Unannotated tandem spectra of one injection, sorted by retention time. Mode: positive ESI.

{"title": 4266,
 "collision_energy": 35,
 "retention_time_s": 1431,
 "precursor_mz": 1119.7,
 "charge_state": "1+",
 "m_z": [1101.5, 1091.2, 993.1, 990.5, 973.1, 860.7, 857.9, 818.7, 679.9, 615.2],
 "ab": [15, 28, 21, 37, 100, 26, 11, 19, 12, 13]}

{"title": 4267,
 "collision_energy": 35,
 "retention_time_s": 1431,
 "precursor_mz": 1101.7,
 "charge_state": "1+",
 "m_z": [1083.6, 1043.4, 970.4, 892.4, 891.4, 665.2, 647.3, 607.2, 504.3, 486.3, 485.3, 339.3],
 "ab": [31, 19, 5, 7, 9, 100, 29, 10, 4, 10, 16, 6]}

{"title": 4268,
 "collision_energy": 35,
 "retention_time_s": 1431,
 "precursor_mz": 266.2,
 "m_z": [251.1, 249.9, 249.1, 247.9, 239.0, 238.0, 202.1, 173.9, 167.1, 166.1, 138.1],
 "ab": [25, 8, 86, 7, 5, 100, 65, 13, 7, 13, 5]}

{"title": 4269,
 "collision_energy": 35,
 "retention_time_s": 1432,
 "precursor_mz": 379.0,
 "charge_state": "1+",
 "m_z": [311.0, 310.0],
 "ab": [100, 28]}

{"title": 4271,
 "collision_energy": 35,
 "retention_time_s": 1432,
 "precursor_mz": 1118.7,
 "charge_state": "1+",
 "m_z": [1022.2, 1002.0, 971.0, 969.8, 956.4, 909.8, 809.2, 705.4, 695.5, 668.2],
 "ab": [56, 55, 100, 19, 20, 46, 59, 25, 30, 56]}

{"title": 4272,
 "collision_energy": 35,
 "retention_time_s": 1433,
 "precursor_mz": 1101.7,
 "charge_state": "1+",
 "m_z": [1083.6, 1043.3, 970.4, 892.4, 891.4, 665.2, 647.3, 607.3, 486.2, 485.3],
 "ab": [27, 18, 6, 7, 6, 100, 27, 10, 5, 15]}

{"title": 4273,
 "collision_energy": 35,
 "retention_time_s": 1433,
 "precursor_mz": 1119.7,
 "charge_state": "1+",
 "m_z": [1104.3, 1101.4, 1091.9, 1008.9, 925.6, 915.4, 861.6, 845.3, 822.0, 649.3],
 "ab": [100, 37, 19, 19, 23, 23, 5, 38, 63, 20]}

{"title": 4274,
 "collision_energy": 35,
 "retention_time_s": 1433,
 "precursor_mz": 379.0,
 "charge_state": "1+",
 "m_z": [311.0, 310.0],
 "ab": [100, 28]}

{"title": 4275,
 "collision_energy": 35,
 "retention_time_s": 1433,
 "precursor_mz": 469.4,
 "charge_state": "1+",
 "m_z": [459.8, 451.2, 442.1, 436.2, 433.1, 429.8, 427.4, 425.2, 423.0, 421.1, 413.2, 408.4, 406.4, 405.5, 397.2, 347.9, 310.2, 283.5, 227.1, 185.1, 184.1, 142.3],
 "ab": [18, 100, 14, 7, 6, 12, 10, 13, 12, 6, 18, 20, 8, 9, 9, 8, 41, 8, 8, 15, 16, 7]}

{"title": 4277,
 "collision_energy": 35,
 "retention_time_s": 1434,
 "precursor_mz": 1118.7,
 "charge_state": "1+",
 "m_z": [1101.0, 1098.4, 1097.8, 956.0, 839.4, 808.3, 785.5, 513.9],
 "ab": [9, 46, 57, 44, 100, 61, 10, 30]}

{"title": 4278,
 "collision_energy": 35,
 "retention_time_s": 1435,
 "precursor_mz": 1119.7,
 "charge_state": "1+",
 "m_z": [1101.5, 1091.5, 1089.6, 1011.4, 972.0, 957.3, 897.3, 896.5, 798.8, 795.1, 722.3, 620.6, 586.5],
 "ab": [42, 45, 73, 20, 58, 24, 26, 49, 39, 39, 43, 100, 41]}

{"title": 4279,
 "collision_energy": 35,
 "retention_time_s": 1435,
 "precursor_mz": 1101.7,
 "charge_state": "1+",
 "m_z": [1083.5, 1043.4, 988.4, 970.5, 892.4, 665.3, 647.3, 607.3, 504.2, 486.3, 485.3, 339.3],
 "ab": [26, 18, 4, 6, 8, 100, 30, 8, 5, 7, 16, 5]}

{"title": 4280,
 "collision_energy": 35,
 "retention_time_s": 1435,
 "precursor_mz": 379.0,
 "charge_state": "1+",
 "m_z": [310.9, 309.9],
 "ab": [100, 32]}

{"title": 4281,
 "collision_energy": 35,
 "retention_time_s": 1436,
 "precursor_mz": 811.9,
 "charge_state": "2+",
 "m_z": [1222.7, 1166.6, 1165.6, 1164.5, 1066.6, 1065.4, 995.5, 802.5, 794.5, 793.7, 788.7, 737.6, 736.8, 728.5, 723.2, 722.6, 681.5, 680.8, 680.2, 666.5],
 "ab": [6, 10, 19, 8, 6, 5, 5, 9, 5, 10, 24, 64, 100, 5, 13, 7, 6, 20, 44, 15]}

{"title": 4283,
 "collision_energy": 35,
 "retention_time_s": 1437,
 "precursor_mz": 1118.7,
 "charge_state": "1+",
 "m_z": [1101.1, 1079.9, 1007.7, 908.3, 894.3, 703.6, 701.4, 340.4],
 "ab": [61, 33, 100, 20, 25, 32, 13, 19]}

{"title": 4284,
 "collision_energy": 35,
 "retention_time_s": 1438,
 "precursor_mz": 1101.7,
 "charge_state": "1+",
 "m_z": [1083.5, 1043.5, 988.5, 970.5, 892.4, 891.5, 665.3, 664.7, 647.4, 632.4, 607.3, 598.3, 504.4, 486.1, 485.3, 339.3],
 "ab": [30, 24, 7, 5, 4, 9, 100, 12, 30, 4, 10, 5, 5, 6, 17, 6]}

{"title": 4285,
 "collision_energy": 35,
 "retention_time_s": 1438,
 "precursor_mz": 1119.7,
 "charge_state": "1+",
 "m_z": [1091.5, 1087.6, 989.1, 974.4, 931.3, 900.9],
 "ab": [45, 48, 35, 57, 15, 100]}

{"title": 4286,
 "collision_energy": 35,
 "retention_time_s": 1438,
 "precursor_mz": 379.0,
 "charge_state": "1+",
 "m_z": [310.9, 310.0],
 "ab": [100, 31]}

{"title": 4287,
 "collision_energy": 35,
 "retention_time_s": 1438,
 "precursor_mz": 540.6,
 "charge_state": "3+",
 "m_z": [736.6, 680.2, 509.7, 497.9],
 "ab": [100, 8, 10, 10]}

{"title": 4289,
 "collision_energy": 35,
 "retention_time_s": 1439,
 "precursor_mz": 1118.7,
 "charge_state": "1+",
 "m_z": [1101.0, 1068.4, 1050.2, 786.1, 693.4, 634.9, 487.1],
 "ab": [44, 38, 28, 100, 69, 37, 24]}

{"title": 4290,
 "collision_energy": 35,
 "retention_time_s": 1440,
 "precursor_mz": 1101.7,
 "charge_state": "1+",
 "m_z": [1083.6, 1073.5, 1043.4, 988.4, 970.5, 891.3, 665.3, 647.3, 607.3, 504.3, 486.3, 485.3, 339.1],
 "ab": [27, 4, 23, 5, 5, 7, 100, 33, 11, 4, 7, 20, 7]}

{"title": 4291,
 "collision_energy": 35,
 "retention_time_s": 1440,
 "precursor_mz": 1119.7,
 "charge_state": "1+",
 "m_z": [1101.2, 1091.9, 1023.2, 962.6, 907.1, 759.4, 670.6, 393.5],
 "ab": [56, 19, 54, 61, 49, 63, 52, 100]}

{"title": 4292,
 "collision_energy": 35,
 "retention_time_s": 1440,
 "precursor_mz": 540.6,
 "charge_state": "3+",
 "m_z": [1136.8, 774.7, 736.5, 529.3, 523.9, 522.4, 513.3, 512.2, 511.0, 509.6, 497.7, 494.3, 487.8, 481.9, 461.5, 432.1, 378.0, 376.1, 309.0, 281.5, 226.3, 197.2],
 "ab": [16, 13, 63, 100, 32, 13, 14, 17, 31, 36, 53, 20, 19, 39, 21, 24, 24, 9, 16, 16, 20, 8]}

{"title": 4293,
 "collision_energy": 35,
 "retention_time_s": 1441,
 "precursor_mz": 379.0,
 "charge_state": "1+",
 "m_z": [311.0, 310.0],
 "ab": [100, 33]}

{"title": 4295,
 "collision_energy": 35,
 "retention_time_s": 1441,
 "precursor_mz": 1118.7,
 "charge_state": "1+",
 "m_z": [1100.2, 1086.5, 1068.2, 956.3, 859.3, 858.6, 647.2, 629.2, 562.2, 427.1],
 "ab": [46, 13, 38, 100, 28, 65, 37, 25, 81, 33]}

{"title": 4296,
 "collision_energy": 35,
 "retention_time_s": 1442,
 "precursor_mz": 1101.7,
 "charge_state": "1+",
 "m_z": [1083.5, 1043.4, 891.4, 665.2, 647.3, 607.4, 486.3, 485.2, 339.3],
 "ab": [26, 15, 8, 100, 24, 8, 5, 13, 6]}

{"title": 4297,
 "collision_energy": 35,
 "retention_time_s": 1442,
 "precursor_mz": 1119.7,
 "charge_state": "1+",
 "m_z": [1008.4, 968.3, 830.1, 785.9, 692.3, 459.2],
 "ab": [29, 16, 61, 100, 30, 62]}

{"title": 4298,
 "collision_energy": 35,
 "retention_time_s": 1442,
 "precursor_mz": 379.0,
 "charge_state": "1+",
 "m_z": [310.9, 310.0],
 "ab": [100, 41]}

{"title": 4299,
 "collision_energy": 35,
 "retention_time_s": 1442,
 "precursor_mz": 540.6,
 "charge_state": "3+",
 "m_z": [900.0, 736.4, 718.1, 664.1, 531.6, 526.5, 523.2, 522.6, 513.4, 506.1, 505.1, 495.3, 488.2, 482.7, 481.9, 458.5, 399.0, 375.0, 310.2, 228.2, 196.3, 184.4],
 "ab": [27, 26, 61, 52, 23, 33, 81, 100, 33, 47, 30, 23, 72, 36, 20, 26, 27, 15, 20, 26, 15, 46]}

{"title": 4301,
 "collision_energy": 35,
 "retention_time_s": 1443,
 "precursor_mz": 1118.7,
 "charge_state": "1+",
 "m_z": [1100.2, 1089.7, 1037.7, 1021.6, 1020.1, 998.0, 956.4, 890.5, 816.6, 810.7, 793.9, 775.8, 668.4, 486.5, 485.5, 414.7],
 "ab": [79, 100, 53, 30, 66, 78, 22, 30, 40, 96, 65, 37, 99, 55, 27, 41]}

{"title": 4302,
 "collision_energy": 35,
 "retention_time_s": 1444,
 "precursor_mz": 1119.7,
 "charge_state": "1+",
 "m_z": [1083.4, 1078.2, 1075.3, 1061.1, 1042.3, 962.8, 959.0, 731.2],
 "ab": [25, 61, 19, 51, 100, 23, 34, 22]}

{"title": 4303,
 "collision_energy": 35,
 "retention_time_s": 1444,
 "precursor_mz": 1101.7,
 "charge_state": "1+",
 "m_z": [1083.6, 1043.5, 988.4, 970.3, 892.4, 891.4, 665.3, 647.3, 632.3, 607.3, 486.4, 485.3, 339.2],
 "ab": [31, 19, 5, 5, 5, 8, 100, 32, 5, 12, 7, 17, 5]}

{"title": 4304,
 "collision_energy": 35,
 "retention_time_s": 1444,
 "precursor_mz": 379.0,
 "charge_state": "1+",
 "m_z": [311.0, 310.1],
 "ab": [100, 39]}

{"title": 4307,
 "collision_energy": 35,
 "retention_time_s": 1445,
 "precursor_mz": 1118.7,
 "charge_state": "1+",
 "m_z": [1100.4, 1074.6, 1009.6, 955.7, 938.3, 903.5, 821.6, 663.3, 482.9],
 "ab": [46, 9, 23, 15, 17, 100, 43, 31, 23]}

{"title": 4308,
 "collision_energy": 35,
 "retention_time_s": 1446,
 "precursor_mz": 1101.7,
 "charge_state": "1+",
 "m_z": [1083.5, 1043.4, 988.5, 970.5, 892.4, 891.4, 665.3, 647.4, 607.2, 486.2, 485.3, 339.2],
 "ab": [27, 14, 5, 5, 7, 7, 100, 27, 9, 7, 19, 6]}

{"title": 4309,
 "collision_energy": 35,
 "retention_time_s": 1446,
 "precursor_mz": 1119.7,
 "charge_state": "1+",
 "m_z": [1101.3, 1055.1, 1008.5, 895.3, 737.0],
 "ab": [95, 36, 54, 100, 44]}

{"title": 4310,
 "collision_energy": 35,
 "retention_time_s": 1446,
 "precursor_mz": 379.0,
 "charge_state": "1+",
 "m_z": [311.0, 310.0],
 "ab": [100, 31]}

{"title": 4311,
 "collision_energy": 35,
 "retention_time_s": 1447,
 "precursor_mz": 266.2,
 "m_z": [251.1, 250.3, 249.2, 248.4, 238.0, 202.0, 174.1, 167.1, 166.1, 138.0],
 "ab": [25, 7, 11, 5, 100, 55, 7, 8, 6, 4]}

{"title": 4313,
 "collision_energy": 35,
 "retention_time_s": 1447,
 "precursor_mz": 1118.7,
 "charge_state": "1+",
 "m_z": [971.5, 956.2, 868.3, 600.4, 420.1, 401.4],
 "ab": [100, 43, 66, 74, 55, 26]}

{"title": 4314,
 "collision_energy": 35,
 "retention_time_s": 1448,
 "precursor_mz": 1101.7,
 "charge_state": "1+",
 "m_z": [1083.5, 1073.5, 1043.5, 988.4, 892.4, 891.5, 665.3, 647.3, 632.3, 607.3, 514.3, 504.2, 486.3, 485.3, 339.2],
 "ab": [31, 4, 19, 4, 8, 8, 100, 33, 4, 8, 4, 5, 11, 20, 5]}

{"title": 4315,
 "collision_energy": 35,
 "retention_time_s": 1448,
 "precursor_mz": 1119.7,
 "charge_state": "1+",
 "m_z": [1101.3, 1069.9, 1013.8, 955.2, 895.5, 880.6, 754.1],
 "ab": [60, 28, 15, 52, 12, 100, 10]}

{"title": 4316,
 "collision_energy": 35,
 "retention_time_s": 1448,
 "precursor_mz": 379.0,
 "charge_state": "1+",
 "m_z": [311.0, 310.1],
 "ab": [100, 38]}

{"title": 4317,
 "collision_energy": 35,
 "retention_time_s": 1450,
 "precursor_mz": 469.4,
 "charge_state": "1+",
 "m_z": [453.4, 451.7, 451.0, 434.0, 427.8, 425.3, 424.3, 422.5, 419.8, 396.1, 389.3, 388.0, 379.0, 373.0, 339.1, 315.4, 309.8, 309.2, 307.0, 303.4, 249.4, 222.3],
 "ab": [26, 17, 100, 50, 49, 34, 31, 37, 57, 17, 52, 31, 23, 36, 37, 14, 13, 20, 22, 51, 17, 17]}

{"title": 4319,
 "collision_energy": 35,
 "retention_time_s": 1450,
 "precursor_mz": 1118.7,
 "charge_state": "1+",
 "m_z": [1054.7, 988.1, 591.5],
 "ab": [14, 100, 58]}

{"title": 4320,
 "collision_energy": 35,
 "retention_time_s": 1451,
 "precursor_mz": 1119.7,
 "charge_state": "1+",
 "m_z": [1101.2, 1088.9, 958.9, 903.3, 895.4, 888.0, 810.6, 719.2, 431.2],
 "ab": [10, 100, 48, 18, 12, 8, 21, 5, 7]}

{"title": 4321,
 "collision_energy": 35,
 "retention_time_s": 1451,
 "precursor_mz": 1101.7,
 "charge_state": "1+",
 "m_z": [1083.7, 1043.4, 988.6, 970.5, 892.5, 891.4, 665.3, 647.2, 607.3, 504.3, 486.2, 485.3, 339.1],
 "ab": [23, 17, 5, 4, 6, 7, 100, 28, 7, 4, 6, 16, 5]}

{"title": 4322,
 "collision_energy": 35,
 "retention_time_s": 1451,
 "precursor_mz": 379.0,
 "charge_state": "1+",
 "m_z": [310.9, 310.1],
 "ab": [100, 43]}

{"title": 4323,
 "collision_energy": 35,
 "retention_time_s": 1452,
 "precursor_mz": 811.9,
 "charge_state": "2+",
 "m_z": [1222.6, 1166.6, 1165.5, 1164.5, 1066.4, 802.5, 793.6, 789.0, 788.3, 737.5, 736.8, 728.2, 723.6, 722.9, 680.9, 680.2, 666.7, 665.9],
 "ab": [8, 9, 16, 6, 8, 5, 10, 13, 11, 47, 100, 6, 6, 10, 23, 38, 15, 5]}

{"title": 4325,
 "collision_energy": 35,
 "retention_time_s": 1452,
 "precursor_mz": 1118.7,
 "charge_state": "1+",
 "m_z": [1118.5, 1100.4, 1074.1, 893.2, 861.9, 858.2, 780.3, 767.1, 729.0],
 "ab": [13, 100, 45, 38, 81, 31, 24, 38, 29]}

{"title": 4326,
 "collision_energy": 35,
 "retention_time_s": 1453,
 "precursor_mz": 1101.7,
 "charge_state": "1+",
 "m_z": [1083.5, 1043.4, 970.6, 892.4, 891.4, 665.2, 647.3, 607.4, 486.3, 485.3, 339.2],
 "ab": [22, 18, 5, 5, 6, 100, 30, 9, 9, 16, 5]}

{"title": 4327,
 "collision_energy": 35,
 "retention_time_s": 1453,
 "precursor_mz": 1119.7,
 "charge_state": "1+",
 "m_z": [1101.7, 996.2, 895.0, 723.2, 546.1],
 "ab": [25, 25, 85, 81, 100]}

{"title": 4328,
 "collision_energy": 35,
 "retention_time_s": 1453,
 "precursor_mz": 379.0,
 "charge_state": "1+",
 "m_z": [311.0, 310.0],
 "ab": [100, 30]}

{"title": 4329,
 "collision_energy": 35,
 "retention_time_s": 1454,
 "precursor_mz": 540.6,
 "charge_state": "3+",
 "m_z": [975.4, 736.3, 522.5, 496.6, 477.1, 465.8, 458.4, 410.2, 378.1, 370.2, 340.2, 272.2, 250.3, 249.4],
 "ab": [17, 100, 46, 9, 7, 11, 22, 10, 8, 14, 20, 11, 21, 6]}

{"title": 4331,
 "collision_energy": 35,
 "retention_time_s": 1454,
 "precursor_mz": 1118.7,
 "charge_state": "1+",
 "m_z": [1089.5, 1086.6, 1034.3, 971.3, 938.7, 920.5, 908.7, 827.1, 791.4, 597.5, 560.9, 547.0],
 "ab": [52, 50, 34, 13, 100, 15, 32, 49, 37, 8, 70, 99]}

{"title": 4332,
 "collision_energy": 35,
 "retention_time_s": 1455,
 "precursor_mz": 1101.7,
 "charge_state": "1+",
 "m_z": [1083.6, 1043.4, 988.3, 970.6, 892.4, 891.4, 745.3, 665.3, 647.2, 607.4, 504.2, 486.3, 485.3, 339.2],
 "ab": [28, 19, 5, 7, 7, 6, 4, 100, 27, 11, 5, 7, 16, 4]}

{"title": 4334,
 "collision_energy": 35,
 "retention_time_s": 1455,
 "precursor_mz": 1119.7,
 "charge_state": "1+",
 "m_z": [1103.5, 1101.7, 1085.7, 1083.5, 1075.8, 1003.5, 939.4, 895.1, 764.3, 700.5, 664.4, 632.3, 444.5],
 "ab": [11, 13, 43, 21, 33, 37, 16, 100, 19, 35, 20, 19, 47]}

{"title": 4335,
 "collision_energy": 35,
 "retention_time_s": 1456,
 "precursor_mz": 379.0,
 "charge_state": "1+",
 "m_z": [310.9, 310.1],
 "ab": [100, 39]}

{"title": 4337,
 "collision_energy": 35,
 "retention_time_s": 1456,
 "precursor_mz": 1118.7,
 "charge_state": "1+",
 "m_z": [1100.5, 1092.0, 893.5, 880.4, 504.4],
 "ab": [92, 100, 58, 77, 39]}

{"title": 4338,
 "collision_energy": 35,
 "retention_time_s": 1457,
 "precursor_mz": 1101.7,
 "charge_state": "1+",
 "m_z": [1083.6, 1073.6, 1043.6, 988.4, 970.3, 892.3, 891.3, 745.4, 665.3, 647.3, 607.3, 504.3, 486.3, 485.2],
 "ab": [31, 5, 16, 5, 4, 7, 7, 4, 100, 27, 8, 5, 6, 18]}

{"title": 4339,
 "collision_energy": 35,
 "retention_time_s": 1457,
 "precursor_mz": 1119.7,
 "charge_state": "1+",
 "m_z": [1091.6, 1076.0, 1031.4, 1016.5, 957.1, 939.5, 881.7, 824.8, 752.8, 654.8, 530.3, 473.2],
 "ab": [53, 39, 34, 26, 28, 18, 18, 100, 34, 15, 41, 18]}

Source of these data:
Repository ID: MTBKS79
